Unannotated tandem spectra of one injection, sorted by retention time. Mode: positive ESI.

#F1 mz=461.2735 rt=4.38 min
strong (>30%): 97.1002 125.0958 227.1283 245.1423 246.1441 273.1681 426.3163 443.2549 444.3312
medium (5-30%): 459.2770

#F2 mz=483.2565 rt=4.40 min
strong (>30%): 483.2589
medium (5-30%): 95.0496 99.0790 125.0974 135.0789 147.0796 163.1116 215.1492 469.3373 481.3474

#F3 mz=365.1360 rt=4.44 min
strong (>30%): 365.1394
medium (5-30%): 81.0312 81.0674 93.0669 94.0649 158.0267 211.0807 251.2222 275.2052 349.1914

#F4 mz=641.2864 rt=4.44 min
strong (>30%): 227.0598 227.1313 245.0682 641.2901
medium (5-30%): 179.0891 209.0478 228.1325 263.0797 285.1107 454.1810

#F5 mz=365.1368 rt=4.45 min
strong (>30%): 365.1403
medium (5-30%): 125.0964 155.1077 158.1004 178.9953 204.1357 211.0932 293.2761 331.1819 355.6938

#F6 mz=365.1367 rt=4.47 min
strong (>30%): 365.1327
medium (5-30%): 105.0708 121.0636 169.1225 189.1620 221.1593 228.0972 275.2053 327.2020 332.1909

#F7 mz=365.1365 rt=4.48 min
strong (>30%): 365.1375
medium (5-30%): 171.0974 180.9890 250.1140 255.0664 259.0672 275.1947 276.2071 333.1555 363.2074

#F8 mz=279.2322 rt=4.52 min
strong (>30%): 81.0691 83.0862 95.0881 149.1350 279.2357
medium (5-30%): 82.0742 96.0884 123.1180 150.1377 261.1314

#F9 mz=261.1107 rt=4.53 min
strong (>30%): 261.1068
medium (5-30%): 79.0497 91.0528 118.0712 124.9914 151.0240 183.0821 224.1272 233.1311 247.0898

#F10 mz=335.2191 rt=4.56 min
strong (>30%): 335.2206
medium (5-30%): 99.0431 119.0829 130.0672 131.0832 151.0633 176.0757 210.1204 217.1302 333.2045

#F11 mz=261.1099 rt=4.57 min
strong (>30%): 261.1114
medium (5-30%): 147.0788 165.0902 189.1594 191.0955 204.0966 205.0694 225.1848 237.1152 250.1337

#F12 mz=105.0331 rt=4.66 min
strong (>30%): 77.0377 105.0332
medium (5-30%): 95.0494

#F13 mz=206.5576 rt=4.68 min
strong (>30%): 105.0334
medium (5-30%): 77.0380 95.0501 106.0369 160.9936 172.0739 179.0038 197.0110
weak (<5%): 147.9791 162.1062

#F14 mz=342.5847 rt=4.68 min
strong (>30%): 105.0332 149.0604 283.0274
medium (5-30%): 77.0384 106.0388 284.0320
weak (<5%): 150.0643 163.0757 212.9809 265.0227

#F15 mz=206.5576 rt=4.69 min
strong (>30%): 105.0335 160.9904
medium (5-30%): 77.0388 95.0501 179.0005 197.0117

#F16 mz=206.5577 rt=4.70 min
strong (>30%): 105.0332
medium (5-30%): 106.0364 160.9891 195.0521 197.0125
weak (<5%): 94.0658 150.1272 196.1172

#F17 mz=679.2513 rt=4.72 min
strong (>30%): 337.1070 365.1376
medium (5-30%): 93.0691 149.0611 179.0014 197.0182 365.2039 366.1440 619.2255 677.4283

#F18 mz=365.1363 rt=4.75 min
strong (>30%): 365.1386
medium (5-30%): 95.0473 97.0461 105.0317 135.0810 146.0972 208.9877 261.1390 342.1989 363.2148

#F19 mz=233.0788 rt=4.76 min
strong (>30%): 233.0810
medium (5-30%): 77.0370 83.0464 105.0306 120.0268 133.1051 151.9807 176.0745 189.0392 203.0651

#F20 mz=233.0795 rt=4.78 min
strong (>30%): 233.0800
medium (5-30%): 105.0326 119.0161 123.1216 143.0135 152.0396 161.0836 179.0020 200.1117 221.1198

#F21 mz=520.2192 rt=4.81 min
strong (>30%): 149.0606 184.0737
medium (5-30%): 105.0327 150.0634 193.0873 263.2394 293.0981 337.1282
weak (<5%): 86.0952

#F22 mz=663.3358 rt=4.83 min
strong (>30%): 125.0941 165.0909 337.1096 355.2148 373.2201 663.3379
medium (5-30%): 85.0674 227.0676 249.1065 271.0690

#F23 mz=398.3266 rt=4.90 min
strong (>30%): 85.0275 398.3298
medium (5-30%): 144.1018 339.2551
weak (<5%): 97.0651 103.0419 129.0932 145.0603 255.1651 395.7054

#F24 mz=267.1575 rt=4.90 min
strong (>30%): 267.1578
medium (5-30%): 81.0702 101.0592 107.0840 131.0840 153.0902 166.1280 205.0767 251.1955 252.2098

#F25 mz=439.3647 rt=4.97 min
strong (>30%): 439.3642
medium (5-30%): 158.0930 175.1203 380.3146
weak (<5%): 103.0545 112.0841 135.1190 198.9985 437.1917 437.2672

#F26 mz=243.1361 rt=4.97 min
strong (>30%): 243.1383
medium (5-30%): 99.0451 107.0424 152.0812 155.0594 165.1153 168.9814 171.1041 179.1760 197.1929

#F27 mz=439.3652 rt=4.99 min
strong (>30%): 439.3678
medium (5-30%): 81.0689 112.0874 116.0728 158.0924 215.1347 233.0910 294.1518 422.3395 437.2455

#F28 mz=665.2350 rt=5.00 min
strong (>30%): 337.1059 351.1208
medium (5-30%): 87.0445 89.0602 119.0487 124.0782 133.0853 168.1076 177.1120 352.1302

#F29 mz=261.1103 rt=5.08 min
strong (>30%): 261.1117
medium (5-30%): 79.0531 93.0674 98.0183 105.0724 156.9638 181.0409 197.0085 210.1576 250.1311

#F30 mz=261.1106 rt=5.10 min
strong (>30%): 261.1110
medium (5-30%): 105.0683 151.0755 189.0663 189.1258 196.0276 235.0899 239.0362 253.0778 257.0370

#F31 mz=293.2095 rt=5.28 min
strong (>30%): 293.2119
medium (5-30%): 135.1193 137.0988 145.0264 163.1493 179.1444 187.1457 215.0276 277.0836 291.1974

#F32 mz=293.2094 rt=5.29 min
strong (>30%): 105.0340 149.0626 197.0109 293.2120
medium (5-30%): 85.0312 89.0249 121.1018 219.1255 235.0081 277.2189

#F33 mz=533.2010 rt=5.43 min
strong (>30%): 105.0329 163.0756 362.1282
medium (5-30%): 149.0601 160.9911 179.0018 197.0118 301.1109 363.1302 503.1369

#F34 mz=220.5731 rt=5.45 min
strong (>30%): 105.0336
medium (5-30%): 81.0323 95.0486 126.9845 160.9894 163.0742 179.0004 197.0099 215.0293 218.0706

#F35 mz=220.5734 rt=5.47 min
strong (>30%): 105.0333 215.0237
medium (5-30%): 82.9571 160.9904 163.0729 179.0042 187.1170 197.0149 209.0750 216.0270

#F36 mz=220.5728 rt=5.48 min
strong (>30%): 105.0335
medium (5-30%): 77.0363 160.9908 163.0791 179.0042 191.0175 197.0102 209.0660 215.0215 216.0274

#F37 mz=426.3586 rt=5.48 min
strong (>30%): 85.0275 426.3598
medium (5-30%): 86.0290 97.1025 337.2020 424.2771
weak (<5%): 85.1011 89.0585 265.2509 367.2834

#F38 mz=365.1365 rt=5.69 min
strong (>30%): 365.1374
medium (5-30%): 89.0589 133.0868 195.1206
weak (<5%): 85.0991 107.0677 113.1309 196.1257 243.1012 363.3173

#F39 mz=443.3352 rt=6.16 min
strong (>30%): 443.3359
medium (5-30%): 389.1713
weak (<5%): 179.0659 259.0354 302.0694 315.0956 333.1096 358.1298 371.1615

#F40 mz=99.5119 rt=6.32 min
strong (>30%): 87.0037 88.0045 97.0094 98.0062
medium (5-30%): 76.0167 88.9993

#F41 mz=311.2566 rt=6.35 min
strong (>30%): 311.2577
medium (5-30%): 105.0326 122.0307 123.0446 170.0528 172.1124 257.1145 288.7018 293.2436 309.2574

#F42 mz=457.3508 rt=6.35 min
strong (>30%): 457.3502
medium (5-30%): 85.1006 113.1330
weak (<5%): 123.0778 186.1105 187.0526 189.1187 194.9466 245.1409 333.0451

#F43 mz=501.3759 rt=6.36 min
strong (>30%): 501.3759
medium (5-30%): 105.0688
weak (<5%): 119.0425 123.1222 261.1053 321.1674 332.2585 415.1690 420.5119 499.2918

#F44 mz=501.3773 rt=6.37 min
strong (>30%): 501.3752
medium (5-30%): 105.0721 498.2752 499.2817
weak (<5%): 86.0969 157.1024 309.2849 313.2269 368.0757 476.8625

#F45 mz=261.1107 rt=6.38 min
strong (>30%): 261.1113
medium (5-30%): 85.0994 116.9463 169.0552 178.0858 186.9319 199.0013 218.9638 245.2272 255.0105

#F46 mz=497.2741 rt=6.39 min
strong (>30%): 497.2734
weak (<5%): 89.0598 134.0898 155.0162 283.1729 285.1740 293.1408 303.1893 479.3902 495.3642

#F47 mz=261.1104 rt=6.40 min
strong (>30%): 261.1121
medium (5-30%): 124.9978 126.0499 145.0262 165.0238 178.9952 193.0800 257.9199 258.8752

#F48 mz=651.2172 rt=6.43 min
strong (>30%): 337.1053
medium (5-30%): 233.0929 263.0928 338.1091 647.4839 648.4639 649.4343 649.4747
weak (<5%): 227.1733 455.7468

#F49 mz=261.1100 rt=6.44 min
strong (>30%): 261.1118
medium (5-30%): 98.9744 114.9688 122.9712 136.1228 186.9945 237.1240 259.1461
weak (<5%): 100.9873 229.1427

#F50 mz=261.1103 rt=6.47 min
strong (>30%): 261.1110
medium (5-30%): 116.9696 127.1120 135.0007 137.0923 158.1062 164.0831 173.0163 178.9707 229.1409

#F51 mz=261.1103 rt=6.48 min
strong (>30%): 261.1108
medium (5-30%): 75.0244 161.1404 166.9787 168.0617 185.1120 220.9136 225.0483 231.0337 250.9912

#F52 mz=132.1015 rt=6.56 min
strong (>30%): 86.0951 132.1013
medium (5-30%): 87.0976 97.0091 106.0114 114.0955 115.9616 116.9702

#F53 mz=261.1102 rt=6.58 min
strong (>30%): 261.1109
medium (5-30%): 99.9862 139.0044 157.1261 170.9776 175.9964 185.0149 232.9902 250.2252 255.0190

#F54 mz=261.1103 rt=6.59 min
strong (>30%): 261.1111
medium (5-30%): 116.9679 136.9576 159.1041 160.1014 161.0228 208.1100 210.8837 218.8630
weak (<5%): 143.0415

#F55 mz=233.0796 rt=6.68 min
strong (>30%): 233.0773
medium (5-30%): 116.9721 149.0134 163.9901 171.9771 175.1158 187.0048 190.0010 192.9834 205.0207

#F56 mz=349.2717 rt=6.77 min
strong (>30%): 349.2757
medium (5-30%): 105.0302 135.1172 153.0560 174.9561 179.0951 197.1297 208.0237 306.9269 347.2552

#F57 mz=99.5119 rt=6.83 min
strong (>30%): 88.0040 97.0085
medium (5-30%): 78.0008 78.9977 83.9923 85.0208 89.0006 98.0077

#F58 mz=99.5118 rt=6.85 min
strong (>30%): 88.0037 97.0085
medium (5-30%): 78.9991 88.9048 88.9970 93.0002 98.0064
weak (<5%): 87.0098 96.9836

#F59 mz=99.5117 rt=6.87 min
strong (>30%): 88.0033 97.0097
medium (5-30%): 84.9924 93.0026 98.0037
weak (<5%): 78.9194

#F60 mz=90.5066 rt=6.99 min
strong (>30%): 88.5040

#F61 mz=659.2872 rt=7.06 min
strong (>30%): 659.2933
medium (5-30%): 123.0708 147.1156 155.1066 187.1362 261.1139 291.2246 399.8693 446.2315 656.5804

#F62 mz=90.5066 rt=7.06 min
strong (>30%): 87.0019 88.0038 88.0216
medium (5-30%): 83.9925

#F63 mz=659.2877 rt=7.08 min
strong (>30%): 659.2902
medium (5-30%): 81.0689 100.0523 152.8642 169.1440 215.0199 229.1522 298.2151 523.3785 656.4662

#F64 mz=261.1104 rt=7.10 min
strong (>30%): 261.1114
medium (5-30%): 127.0418 152.9370 177.1150 182.1314 192.8709 228.1408 232.8833 255.9118 259.2811

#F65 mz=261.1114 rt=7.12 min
strong (>30%): 261.1081
medium (5-30%): 83.0745 101.0519 117.0669 153.1289 174.9811 205.8603 213.8937 228.8947 243.8794

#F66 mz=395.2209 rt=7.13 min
strong (>30%): 174.9908 331.1798 349.1858 367.1983
medium (5-30%): 128.9815 132.9960 142.9980 170.9955 351.1845 369.1928

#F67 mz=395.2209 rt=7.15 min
strong (>30%): 331.1794 349.1887 367.1996
medium (5-30%): 131.0017 173.0112 174.9914 184.9855 189.0050 313.1664 369.1880

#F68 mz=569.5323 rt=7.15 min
strong (>30%): 569.5356
medium (5-30%): 75.0237 111.0799 117.0362
weak (<5%): 113.0744 117.0718 131.0852 151.0748 282.2864 567.2646

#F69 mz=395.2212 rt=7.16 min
strong (>30%): 116.9706 331.1840 349.1912 367.2036 369.1943
medium (5-30%): 131.0009 184.9854 189.0066 191.0254 368.2020

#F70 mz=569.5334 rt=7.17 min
strong (>30%): 569.5336
medium (5-30%): 77.0025 89.0440 123.0449 198.0928 261.0964 267.0917 283.1131 348.3308 566.3281

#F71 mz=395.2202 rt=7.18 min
strong (>30%): 189.0062 331.1776 349.1851 367.1983
medium (5-30%): 116.9740 116.9842 130.9992 152.9953 176.9873 333.1787

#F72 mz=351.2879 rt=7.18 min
strong (>30%): 351.2899
medium (5-30%): 117.0748 145.9866 168.0223 213.0034 216.0658 236.0509 331.3071 332.1996 349.2650

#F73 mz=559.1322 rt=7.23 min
strong (>30%): 559.1324
medium (5-30%): 147.1186 207.0362 210.1197 223.0653 224.0626 287.0135 299.0715 333.2788 357.0678

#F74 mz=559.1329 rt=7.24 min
strong (>30%): 559.1298
medium (5-30%): 89.0586 143.9944 163.0721 207.0256 223.0598 225.0385 268.9936 316.1024 462.3870

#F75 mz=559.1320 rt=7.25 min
strong (>30%): 559.1332
medium (5-30%): 111.0407 188.0797 191.0014 198.1156 201.0346 232.1450 313.2728 373.0872 488.1111

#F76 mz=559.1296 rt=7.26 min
strong (>30%): 559.1343
medium (5-30%): 110.0288 134.0865 209.0152 225.0342 227.0391 301.1675 355.0754 373.1076 494.7556

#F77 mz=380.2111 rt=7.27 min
strong (>30%): 131.0012 170.9968 174.9887 189.0072 199.0024 339.1776 357.1929
medium (5-30%): 143.0026 228.0281 340.1871

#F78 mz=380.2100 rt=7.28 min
strong (>30%): 142.9993 174.9893 176.9872 185.0123 187.0089 189.0081 190.9997 199.0257 337.1712 339.1839

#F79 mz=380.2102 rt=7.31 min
strong (>30%): 185.0140 189.0058 199.0008 335.1528 339.1823 357.1947
medium (5-30%): 141.0204 157.0198 176.9903 181.0252

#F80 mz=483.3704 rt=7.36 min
strong (>30%): 97.1006 189.1081 227.1268 483.3657
medium (5-30%): 81.0668 93.0655 113.1342 125.0931 339.2809 481.3442

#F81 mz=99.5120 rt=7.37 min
strong (>30%): 88.0042 97.0102 98.0061
medium (5-30%): 79.0658 84.0027 89.0013 90.8597 91.8759 92.9469 97.9735

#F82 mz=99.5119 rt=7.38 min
strong (>30%): 88.0039 97.0081 98.0061
medium (5-30%): 78.9982 82.0638 83.0339 87.0054 89.0039 93.0005

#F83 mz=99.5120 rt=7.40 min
strong (>30%): 88.0040 97.0095
medium (5-30%): 78.9966 79.9980 98.0053

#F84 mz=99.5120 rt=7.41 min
strong (>30%): 89.0039 97.0101
medium (5-30%): 77.9336 78.9992 79.9973 88.0029 88.0762 93.0001 96.9862 98.0042

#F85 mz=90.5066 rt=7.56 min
strong (>30%): 83.9953 88.0040
medium (5-30%): 78.9978 84.9467

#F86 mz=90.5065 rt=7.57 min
strong (>30%): 88.0051 89.0035
medium (5-30%): 87.0009 88.5010

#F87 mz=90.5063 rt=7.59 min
strong (>30%): 78.9987 88.0031
medium (5-30%): 78.9286 89.0039

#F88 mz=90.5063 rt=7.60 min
strong (>30%): 88.0032
medium (5-30%): 78.9981 80.0219 89.0011
weak (<5%): 87.0057

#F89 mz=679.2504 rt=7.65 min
strong (>30%): 337.1059 365.1390
medium (5-30%): 125.0904 147.1196 153.1036 187.0032 338.1141 353.2868 366.1432 367.1388

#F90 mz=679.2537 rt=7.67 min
strong (>30%): 337.1055 365.1374
medium (5-30%): 137.0649 157.1031 162.9130 261.1935 338.1054 363.2493 366.1367 677.4145

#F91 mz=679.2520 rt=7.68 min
strong (>30%): 337.1053 365.1378
medium (5-30%): 100.0481 133.1081 234.1902 338.1100 353.2836 366.1379 426.3122 466.6751

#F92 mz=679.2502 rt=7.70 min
strong (>30%): 337.1062 365.1353
medium (5-30%): 80.9475 108.0840 163.1101 221.0781 338.1231 366.1349 367.1402 677.4146

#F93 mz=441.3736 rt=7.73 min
strong (>30%): 441.3687
medium (5-30%): 95.0845 111.0818 119.0838 130.0768 149.0960 214.0789 353.3170 359.0229 438.3570

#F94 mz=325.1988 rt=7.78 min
strong (>30%): 115.9647 261.8975
medium (5-30%): 192.8716 243.8859 251.9127 253.9053 269.1412 279.9060 281.9035 325.1967

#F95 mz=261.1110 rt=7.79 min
strong (>30%): 261.1112
medium (5-30%): 126.9662 145.1017 151.0726 202.8759 220.8708 228.8944 231.9218 254.9118 256.8759

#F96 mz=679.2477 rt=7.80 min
strong (>30%): 108.0850 337.1056 365.1389
medium (5-30%): 87.0437 117.0915 162.9071 166.1278 175.1367 366.1430 677.4654

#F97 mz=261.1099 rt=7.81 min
strong (>30%): 261.1095
medium (5-30%): 116.9722 137.9680 192.8740 201.1101 202.8614 243.8905 245.0930 249.8895 256.8865

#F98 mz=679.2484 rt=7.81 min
strong (>30%): 87.0458 108.0855 137.1057 166.1284 337.1035 365.1349
medium (5-30%): 101.0957 117.0920 285.0240 366.1358

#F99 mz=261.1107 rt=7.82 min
strong (>30%): 261.1077
medium (5-30%): 125.1340 178.0310 210.8879 228.1371 228.1660 232.8684 233.9016 235.8913 246.9094

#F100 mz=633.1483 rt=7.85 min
strong (>30%): 633.1485
medium (5-30%): 207.0299 209.0127 225.0406 227.0466 239.1263 357.0623 358.0643 430.0981 631.4875

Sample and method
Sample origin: Homo sapiens
Acquired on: maXis
Study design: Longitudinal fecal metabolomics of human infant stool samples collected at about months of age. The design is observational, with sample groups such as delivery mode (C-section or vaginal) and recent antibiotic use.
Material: stool
Clinical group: vaginal birth
Extract: 90% EtOH
Treatment: antibiotic use within <1 month
Study: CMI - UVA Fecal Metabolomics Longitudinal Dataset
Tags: CMI, GNPS, Fecal, Metabolomics
MassIVE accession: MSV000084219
